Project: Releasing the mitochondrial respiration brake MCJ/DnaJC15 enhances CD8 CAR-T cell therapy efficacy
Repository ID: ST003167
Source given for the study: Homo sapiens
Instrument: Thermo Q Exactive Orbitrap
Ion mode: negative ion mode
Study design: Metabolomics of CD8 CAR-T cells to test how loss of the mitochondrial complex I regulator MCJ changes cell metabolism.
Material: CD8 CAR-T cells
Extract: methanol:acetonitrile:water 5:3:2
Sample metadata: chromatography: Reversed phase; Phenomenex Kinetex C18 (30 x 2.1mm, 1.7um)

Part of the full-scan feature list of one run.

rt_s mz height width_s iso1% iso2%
2 99.924 2.8e4 4 - -
3 73.028 5.1e4 5 - -
3 116.933 3.4e3 3 - -
5 68.013 6.9e4 4 - -
6 89.026 5.2e3 8 - -
9 78.958 8.6e4 5 - -
9 99.924 3.2e4 5 - -
9 115.919 1.2e5 4 3 -
9 100.932 1.3e4 9 - -
12 96.959 3.4e5 1 - -
12 338.988 2.2e5 2 - -
12 213.908 3.2e4 1 - -
12 250.866 2.1e4 2 - -
12 194.945 6.8e6 2 - -
12 176.935 6.1e6 2 - -
12 134.893 5.6e6 2 - -
12 136.890 1.9e6 2 - -
12 196.894 1.5e6 2 - -
12 158.924 1.1e6 2 - -
12 314.905 8.2e5 1 - -
12 135.893 6.0e5 2 - -
12 178.883 4.9e5 2 - -
12 132.899 2.4e5 2 - -
12 98.972 2.3e5 2 - -
12 137.891 2.0e5 2 - -
12 80.962 7.1e4 2 - -
12 180.858 2.8e4 1 - -
12 174.946 2.3e4 2 - -
13 78.957 1.2e7 1 - -
13 216.928 1.6e6 1 - -
13 132.945 1.1e6 1 - -
13 146.045 9.3e5 1 - -
13 198.917 9.0e5 1 - -
13 274.887 7.4e5 1 - -
13 99.924 7.1e5 1 - -
13 133.013 5.7e5 1 - -
13 128.034 3.9e5 2 - -
13 256.876 3.7e5 1 - -
13 96.971 1.9e5 1 - -
13 191.019 1.9e5 1 - -
13 132.029 1.8e5 1 - -
13 434.864 1.6e5 2 - -
13 138.913 1.5e5 1 - -
13 163.839 1.3e5 1 - -
13 165.836 1.0e5 1 - -
13 115.002 9.9e4 1 - -
13 102.055 7.5e4 1 - -
13 198.088 4.9e4 3 - -
13 215.032 3.7e6 2 7 35
13 154.927 2.9e6 1 - -
13 156.924 9.9e5 1 - -
13 216.098 9.4e5 3 9 -
13 212.886 7.9e5 2 - -
13 292.827 6.2e5 1 - -
13 294.824 5.9e5 2 - -
13 352.783 5.4e5 1 - -
13 145.061 5.0e5 3 6 -
13 136.916 3.9e5 1 - -
13 410.742 3.8e5 1 - -
13 330.801 3.8e5 1 - -
13 328.804 3.1e5 1 - -
13 272.842 2.5e5 1 - -
13 444.674 2.5e5 1 - -
13 270.845 2.5e5 1 - -
13 354.780 2.4e5 1 - -
13 528.656 2.0e5 1 - -
13 472.742 2.0e5 1 - -
13 388.760 1.9e5 1 - -
13 332.798 1.8e5 1 - -
13 466.703 1.6e5 1 - -
13 470.745 1.5e5 1 - -
13 384.718 1.5e5 1 - -
13 386.715 1.4e5 1 - -
13 330.754 1.3e5 1 - -
13 386.763 1.2e5 1 - -
13 238.862 1.1e5 1 - -
13 494.724 9.6e4 1 - -
13 124.006 8.7e4 3 - -
13 178.972 8.7e4 4 - -
13 94.926 5.4e4 1 - -
13 434.768 5.3e4 2 - -
13 92.929 5.1e4 1 - -
13 436.765 4.6e4 1 - -
13 168.027 4.5e4 2 - -
13 225.986 4.2e4 2 - -
13 104.034 3.2e4 3 - -
13 154.098 2.0e4 3 - -
13 102.955 3.3e6 1 2 49
13 268.801 2.1e6 1 - -
13 96.921 1.5e6 2 - -
13 270.798 1.4e6 1 - -
13 266.804 1.4e6 1 - -
13 234.868 9.3e5 1 - -
13 152.883 7.9e5 1 - -
13 150.885 7.8e5 1 - -
13 210.842 7.4e5 1 - -
13 236.865 5.7e5 1 - -
13 208.845 5.5e5 1 - -
13 272.795 4.4e5 1 - -
13 350.786 4.0e5 1 - -
13 326.759 3.4e5 1 - -
13 212.839 3.4e5 1 - -
13 468.700 2.9e5 1 - -
13 328.757 2.7e5 1 - -
13 502.633 2.3e5 1 - -
13 412.739 2.3e5 1 - -
13 442.677 2.2e5 1 - -
13 470.697 2.1e5 1 - -
13 408.745 2.0e5 1 - -
13 500.636 1.8e5 1 - -
13 324.762 1.8e5 1 - -
13 504.630 1.6e5 1 - -
13 292.845 1.6e5 1 - -
13 92.924 9.1e4 3 - -
13 274.058 8.5e4 3 - -
13 92.930 8.1e4 1 - -
13 548.641 7.4e4 1 - -
13 420.771 7.4e4 1 - -
13 232.889 7.0e4 1 - -
13 414.736 6.3e4 2 - -
13 94.927 5.9e4 1 - -
13 334.793 5.6e4 2 - -
13 376.809 5.5e4 1 - -
13 258.913 5.3e4 3 - -
13 92.923 4.4e4 1 - -
13 318.851 3.7e4 2 - -
13 544.737 3.6e4 1 - -
13 332.016 3.4e4 2 - -
13 378.807 3.1e4 2 - -
13 205.017 2.8e4 2 - -
13 276.055 2.6e4 3 - -
14 89.023 1.3e6 10 - -
14 116.971 7.8e5 2 - -
14 278.830 6.1e5 1 - -
14 228.902 5.5e5 2 - -
14 244.897 5.3e5 2 - -
14 286.862 5.0e5 2 - -
14 164.956 4.8e5 3 - -
14 288.859 4.7e5 2 - -
14 276.833 4.6e5 1 - -
14 218.874 4.0e5 1 - -
14 220.871 3.9e5 2 - -
14 296.890 3.6e5 2 - -
14 230.900 3.6e5 2 - -
14 280.827 2.8e5 1 - -
14 118.968 2.7e5 2 - -
14 310.906 2.7e5 2 - -
14 160.914 2.5e5 2 - -
14 302.856 2.0e5 2 - -
14 312.885 2.0e5 2 - -
14 302.874 1.8e5 2 - -
14 242.918 1.8e5 2 - -
14 300.877 1.7e5 1 - -
14 246.894 1.7e5 2 - -
14 162.911 1.6e5 1 - -
14 312.903 1.4e5 1 - -
14 290.856 1.4e5 1 - -
14 304.853 1.4e5 2 - -
14 360.815 1.3e5 1 - -
14 362.812 1.2e5 2 - -
14 244.915 1.1e5 2 - -
14 184.959 1.1e5 2 - -
14 378.893 1.1e5 1 - -
14 118.050 1.1e5 2 - -
14 370.844 1.0e5 1 - -
14 356.846 1.0e5 1 - -
14 346.817 9.0e4 1 - -
14 203.020 8.9e4 3 - -
14 370.861 8.7e4 1 - -
14 354.849 8.6e4 1 - -
14 368.864 8.2e4 1 - -
14 380.873 7.7e4 1 - -
14 446.881 7.7e4 1 - -
14 436.852 7.7e4 1 - -
14 344.820 6.9e4 1 - -
14 372.841 6.7e4 1 - -
14 392.909 6.5e4 1 - -
14 438.849 6.2e4 1 - -
14 324.921 6.1e4 1 - -
14 528.882 5.9e4 2 - -
14 414.805 5.4e4 1 - -
14 428.802 4.8e4 1 - -
14 438.831 4.8e4 1 - -
14 326.918 4.7e4 1 - -
14 486.778 4.6e4 2 - -
14 494.810 4.5e4 1 - -
14 336.930 4.4e4 2 - -
14 482.792 4.3e4 1 - -
14 222.915 4.3e4 2 - -
14 412.808 3.9e4 1 - -
14 460.897 3.7e4 1 - -
14 394.906 3.3e4 1 - -
14 348.815 3.2e4 1 - -
14 480.795 3.0e4 1 - -
14 646.798 3.0e4 1 - -
14 474.760 2.9e4 2 - -
14 394.888 2.7e4 2 - -
14 112.984 4.6e6 3 2 1
14 305.079 2.0e6 2 9 4
14 127.000 1.7e6 3 - -
14 179.055 4.9e5 1 - -
14 238.931 4.7e5 1 - -
14 254.926 3.6e5 2 - -
14 170.943 3.0e5 2 - -
14 319.094 3.0e5 2 - -
14 252.947 2.9e5 2 - -
14 248.960 2.8e5 1 - -
14 180.972 2.7e5 2 - -
14 298.887 2.6e5 1 - -
14 320.935 2.4e5 1 - -
14 262.976 2.4e5 1 - -
14 71.012 2.3e5 2 - -
14 306.919 2.1e5 1 - -
14 240.928 1.7e5 1 - -
14 194.988 1.6e5 2 - -
14 119.034 1.3e5 2 - -
14 330.964 1.2e5 1 - -
14 431.025 1.2e5 2 - -
14 87.007 1.1e5 4 - -
14 322.914 1.1e5 2 - -
14 470.923 1.1e5 2 - -
14 186.938 1.0e5 2 - -
14 172.940 1.0e5 1 - -
14 388.922 1.0e5 1 - -
14 334.950 9.7e4 1 - -
14 254.944 9.0e4 1 - -
14 143.034 8.5e4 1 - -
14 364.878 8.3e4 1 - -
14 488.984 7.8e4 2 - -
14 276.992 7.7e4 2 - -
14 322.932 7.1e4 1 - -
14 181.071 6.9e4 2 - -
14 308.916 6.8e4 1 - -
14 422.993 6.3e4 2 - -
14 380.890 6.1e4 1 - -
14 314.882 5.9e4 2 - -
14 85.028 5.7e4 3 - -
14 445.041 5.3e4 2 - -
14 232.944 5.0e4 2 - -
14 232.897 5.0e4 1 - -
14 472.920 4.7e4 2 - -
14 538.912 4.5e4 1 - -
14 131.034 4.3e4 3 - -
14 530.880 3.8e4 2 - -
14 586.842 3.7e4 2 - -
14 108.901 3.3e4 2 - -
14 84.989 3.3e4 2 - -
14 570.987 2.9e4 2 - -
14 260.872 2.0e4 2 - -
14 426.982 1.7e4 2 - -
14 494.968 1.7e4 2 - -
15 237.091 1.1e7 2 9 4
15 295.050 2.5e6 2 8 36
15 497.172 2.8e5 2 21 -
15 353.009 2.0e5 2 - -
15 373.066 1.7e5 2 - -
15 412.965 1.5e5 2 - -
15 355.006 1.5e5 2 - -
15 363.038 1.4e5 2 - -
15 410.967 1.3e5 2 - -
15 420.996 1.1e5 2 - -
15 415.009 1.1e5 2 - -
15 480.952 8.5e4 2 - -
15 441.054 8.4e4 2 - -
15 417.155 7.4e4 2 - -
15 387.082 6.4e4 2 - -
15 478.955 6.3e4 2 - -
15 499.013 6.1e4 2 - -
15 468.926 6.1e4 2 - -
15 365.034 4.9e4 2 - -
15 455.070 4.8e4 2 - -
15 490.980 4.7e4 2 - -
15 414.961 4.4e4 1 - -
15 311.024 4.4e4 2 - -
15 433.022 4.1e4 2 - -
15 555.131 3.9e4 2 - -
15 513.028 3.3e4 2 - -
15 357.002 2.9e4 2 - -
15 502.999 2.7e4 2 - -
15 530.926 2.7e4 2 - -
15 284.775 2.5e4 2 - -
15 436.991 2.4e4 1 - -
15 110.898 2.4e4 2 - -
15 425.038 2.0e4 2 - -
15 235.075 1.7e4 2 - -
15 98.948 1.6e6 2 - -
15 146.982 6.2e5 2 - -
15 128.034 5.5e5 2 - -
15 157.011 3.3e5 2 - -
15 357.050 1.4e5 3 - -
15 171.026 4.9e4 2 - -
15 472.967 4.8e4 2 - -
15 474.964 4.0e4 2 - -
15 417.006 3.3e4 2 - -
15 532.923 2.4e4 2 - -
15 89.023 4.3e6 2 6 1
15 100.945 5.4e5 3 - -
15 117.018 6.8e4 3 - -
15 154.061 5.8e4 4 - -
15 291.007 3.4e4 3 - -
15 184.058 1.9e4 1 - -
16 141.016 1.2e6 2 4 -
16 134.893 6.0e5 2 - -
16 68.994 4.1e5 2 - -
16 116.070 3.7e5 2 4 -
16 163.839 2.4e5 2 - -
16 165.836 2.2e5 2 - -
16 136.890 1.9e5 2 - -
16 88.039 7.1e4 5 - -
16 167.833 6.9e4 2 - -
16 135.893 6.8e4 2 - -
16 114.055 6.4e4 4 - -
16 192.958 4.0e4 2 - -
16 178.942 3.7e4 2 - -
16 176.935 3.1e4 2 - -
16 335.068 3.1e4 2 - -
16 176.980 2.6e4 2 - -
16 231.062 2.6e4 2 - -
16 187.884 2.2e4 2 - -
16 241.091 2.0e4 2 - -
16 186.929 2.0e4 2 - -
16 162.964 1.9e4 2 - -
16 164.926 1.7e4 2 - -
16 142.974 1.3e4 2 - -
16 213.085 9.8e3 2 - -
16 96.959 6.0e5 2 - -
16 173.103 1.7e5 3 6 -
16 170.832 1.5e5 2 - -
16 145.097 7.9e4 3 5 -
16 131.081 5.6e4 3 - -
16 347.040 2.2e4 3 - -
16 194.946 2.1e4 2 - -
16 140.011 1.3e4 5 - -
16 360.970 1.2e4 2 - -
16 303.961 8.8e3 4 - -
17 338.989 8.2e4 2 - -
17 172.993 6.9e4 3 11 50
17 213.908 4.0e4 3 - -
17 159.014 3.6e4 3 12 11
17 164.038 3.2e4 2 - -
17 212.910 2.8e4 4 - -
17 234.923 2.5e4 2 - -
17 144.998 1.9e4 3 - -
17 155.902 1.8e4 3 - -
17 524.930 1.4e4 2 - -
17 426.022 1.4e4 9 - -
17 199.892 1.2e4 4 - -
17 178.959 1.1e4 3 - -
17 158.977 1.1e4 3 - -
17 214.905 1.0e4 4 - -
17 351.997 1.0e4 2 - -
17 168.920 9.6e3 4 - -
17 289.945 8.8e3 2 - -
17 240.943 8.0e3 2 - -
17 154.904 7.9e3 3 - -
17 198.894 7.0e3 3 - -
17 523.946 6.9e3 2 - -
17 193.926 6.7e3 3 - -
17 281.896 5.8e3 3 - -
17 302.963 5.6e3 4 - -
17 288.947 4.2e3 3 - -
17 156.899 3.7e3 4 - -
17 202.987 4.3e5 3 5 1
17 217.002 4.1e5 3 7 -
17 188.971 2.0e5 4 5 -
17 201.025 1.9e5 3 10 14
17 187.009 1.8e5 3 11 15
17 547.957 7.0e4 3 11 -
17 132.867 6.8e4 2 - -
17 160.976 3.1e4 4 - -
17 158.938 2.1e4 5 - -
17 558.900 1.7e4 2 - -
17 144.922 1.1e4 5 - -
17 576.911 1.1e4 3 - -
17 254.959 9.6e3 2 - -
17 146.960 7.8e3 3 - -
17 529.946 7.8e3 2 - -
17 563.952 7.4e3 2 - -
17 208.949 7.4e3 3 - -
17 379.947 6.2e3 2 - -
17 192.964 6.1e3 2 - -
17 574.895 3.8e3 3 - -
18 235.973 6.2e5 3 5 1
18 177.967 3.4e5 3 - -
18 221.957 1.2e5 4 4 -
18 135.030 1.1e5 2 - -
18 181.069 8.9e4 3 - -
18 163.951 8.4e4 4 - -
18 240.969 4.6e4 2 - -
18 207.942 3.6e4 4 - -
18 191.983 3.5e4 3 - -
18 90.932 2.9e4 4 - -
18 91.930 2.0e4 4 - -
18 106.927 2.0e4 3 - -
18 242.966 1.9e4 2 - -
18 119.961 1.9e4 3 - -
18 244.965 1.6e4 2 - -
18 91.920 1.3e4 4 - -
18 149.936 1.3e4 3 - -
18 182.963 1.3e4 2 - -
